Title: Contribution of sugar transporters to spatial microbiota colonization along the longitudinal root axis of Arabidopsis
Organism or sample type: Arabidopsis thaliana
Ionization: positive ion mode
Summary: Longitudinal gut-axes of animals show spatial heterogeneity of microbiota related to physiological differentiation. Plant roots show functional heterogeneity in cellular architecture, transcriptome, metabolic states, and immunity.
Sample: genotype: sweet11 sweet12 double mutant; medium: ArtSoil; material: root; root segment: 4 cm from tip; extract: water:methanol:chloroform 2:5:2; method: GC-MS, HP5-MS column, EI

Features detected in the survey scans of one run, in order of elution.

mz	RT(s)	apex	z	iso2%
242.1	885	5.0e3	-	-
345.1	885	5.0e3	-	-
228.1	885	4.9e3	-	-
113.0	885	4.9e3	-	-
334.1	885	4.4e3	1	-
99.0	885	4.3e3	-	-
82.0	885	4.3e3	-	-
214.1	885	4.2e3	-	-
187.0	885	4.1e3	-	-
188.1	885	4.0e3	-	-
259.1	885	3.9e3	-	-
304.1	885	3.9e3	-	-
70.0	885	3.6e3	-	-
209.0	885	3.5e3	-	-
86.0	885	3.3e3	-	-
141.0	885	3.3e3	-	-
84.0	885	3.2e3	-	-
336.1	885	3.2e3	1	17
359.1	885	3.1e3	-	-
389.2	885	3.0e3	-	-
248.1	885	2.9e3	-	-
316.1	885	2.9e3	-	-
261.1	885	2.9e3	-	-
168.0	885	2.9e3	-	-
257.1	885	2.7e3	-	-
61.0	885	2.6e3	-	-
198.0	885	2.6e3	-	-
241.0	885	2.5e3	-	-
422.2	885	2.5e3	1	-
271.0	885	2.4e3	-	-
152.0	885	2.3e3	-	-
286.0	885	2.3e3	-	-
433.2	885	2.3e3	-	-
434.2	885	2.2e3	-	-
342.1	885	2.1e3	-	-
196.0	885	2.1e3	-	-
140.0	885	2.0e3	-	-
111.0	885	1.9e3	-	-
360.1	885	1.9e3	1	-
350.1	885	1.9e3	-	-
523.3	885	1.6e3	-	-
420.1	885	1.6e3	-	-
110.0	885	1.6e3	-	-
253.0	885	1.3e3	-	-
295.0	885	1.3e3	-	-
466.2	885	8.5e3	1	25
344.1	885	8.2e3	-	-
332.1	885	8.0e3	-	-
128.0	885	7.7e3	-	-
115.0	885	7.4e3	-	-
245.1	885	7.3e3	-	-
302.1	885	7.1e3	-	-
333.1	885	6.2e3	-	-
235.1	885	5.4e3	-	-
358.1	885	5.0e3	-	-
260.1	885	4.8e3	-	-
88.0	885	3.8e3	-	-
240.1	885	3.8e3	-	-
448.2	885	3.8e3	1	-
200.0	885	3.6e3	-	-
151.0	885	3.1e3	-	-
303.1	885	2.9e3	-	-
290.1	885	2.8e3	-	-
155.0	885	2.8e3	-	-
71.1	885	2.7e3	-	-
346.1	885	2.5e3	-	-
176.0	885	2.4e3	-	-
554.3	885	2.4e3	1	-
112.0	885	2.0e3	-	-
254.0	885	1.9e3	-	-
272.0	885	1.6e3	-	-
480.2	885	1.6e3	1	-
347.1	885	1.5e3	-	-
237.0	885	1.3e3	-	-
166.0	885	1.3e3	-	-
182.0	885	1.2e3	-	-
330.1	885	3.5e3	-	-
170.0	885	3.4e3	-	-
154.0	885	2.1e3	-	-
98.0	885	1.8e3	-	-
81.0	885	1.5e3	-	-
249.0	885	1.5e3	-	-
288.1	885	1.4e3	-	-
379.1	885	1.4e3	-	-
114.0	888	2.0e3	-	-
228.1	888	5.5e3	-	-
214.1	888	2.7e3	-	-
88.0	888	2.4e3	-	-
112.0	888	1.7e3	-	-
313.2	888	1.7e3	-	-
200.1	888	5.9e3	-	-
86.0	888	4.6e3	-	-
434.3	888	4.1e3	-	-
329.1	888	3.1e3	-	-
140.0	888	2.9e3	-	-
273.0	888	2.1e3	-	-
435.2	888	2.0e3	-	-
419.2	888	1.6e3	-	-
146.1	888	3.1e3	-	-
202.1	888	2.8e3	-	-
155.1	888	2.7e3	-	-
330.1	888	1.7e3	-	-
188.0	889	4.8e3	-	-
428.1	889	1.9e3	1	30
403.1	889	1.3e3	1	-
518.3	889	3.2e3	1	28
154.1	889	6.4e3	-	-
254.1	889	2.4e3	-	-
303.1	889	1.3e3	-	-
109.9	890	1.5e3	-	-
316.0	891	1.5e3	-	-
132.0	892	4.0e3	-	-
299.2	893	9.7e3	1	-
145.0	893	2.8e3	-	-
210.1	894	2.6e3	-	-
228.0	894	1.3e3	-	-
115.0	894	1.8e3	-	-
128.0	894	1.6e3	-	-
324.1	894	1.5e3	1	-
163.0	894	3.7e3	-	-
172.1	894	2.8e3	-	-
135.0	894	2.1e3	-	-
337.1	894	2.1e3	1	25
242.1	894	2.0e3	-	-
232.0	894	1.8e3	-	-
269.0	894	1.8e3	-	-
307.1	894	9.8e3	1	19
233.1	894	9.0e3	-	-
191.0	894	8.5e3	1	13
201.1	894	7.9e3	-	-
277.1	894	7.5e3	-	-
230.1	894	6.3e3	-	-
130.0	894	6.2e3	-	-
190.0	894	4.6e3	-	-
231.0	894	4.3e3	-	-
221.1	894	3.9e3	-	-
234.1	894	3.4e3	-	-
186.0	894	2.7e3	-	-
376.1	894	2.4e3	1	23
243.0	894	2.3e3	-	-
216.1	894	2.0e3	-	-
332.1	894	1.6e3	-	-
215.0	894	1.5e3	-	-
302.1	894	1.5e3	-	-
96.0	894	1.5e3	-	-
279.0	894	1.4e3	-	-
304.1	894	1.3e3	-	-
347.1	894	1.3e3	1	-
275.0	894	1.3e3	-	-
365.1	894	1.3e3	1	-
89.0	895	8.9e3	1	-
291.1	895	8.6e3	1	26
305.1	895	6.4e3	-	-
235.1	895	5.7e3	1	14
143.0	895	4.0e3	-	-
177.1	895	4.0e3	-	-
101.0	895	3.6e3	-	-
214.0	895	3.4e3	-	-
306.1	895	3.4e3	-	-
72.1	895	3.3e3	-	-
203.1	895	3.3e3	-	-
278.1	895	2.9e3	-	-
274.1	895	2.6e3	-	-
102.0	895	2.5e3	-	-
245.0	895	2.3e3	-	-
173.0	895	2.3e3	-	-
244.0	895	2.3e3	-	-
175.0	895	2.2e3	-	-
83.0	895	2.1e3	-	-
169.0	895	2.1e3	-	-
246.1	895	2.0e3	-	-
273.1	895	1.6e3	-	-
259.0	895	1.6e3	-	-
344.1	895	1.6e3	-	-
270.0	895	1.4e3	-	-
262.0	895	1.4e3	-	-
247.0	895	1.4e3	-	-
113.0	895	1.3e3	-	-
268.1	895	4.0e3	-	-
202.1	896	5.3e3	-	-
224.1	896	1.6e3	-	-
328.1	896	2.3e3	-	-
100.0	897	5.6e3	-	-
281.1	897	3.4e3	-	-
280.1	897	8.7e3	-	-
179.0	897	4.8e3	-	-
354.1	897	2.6e3	-	-
355.1	897	1.6e3	1	-
282.0	897	1.6e3	-	-
180.0	897	1.4e3	-	-
265.0	897	1.4e3	-	-
382.1	897	2.1e3	1	16
245.1	898	3.4e3	-	-
157.0	898	3.7e3	-	-
390.1	898	1.9e3	1	29
315.0	898	1.4e3	-	-
300.1	898	1.7e3	-	-
246.0	898	1.6e3	-	-
299.2	898	4.5e3	-	-
117.0	900	5.0e3	-	-
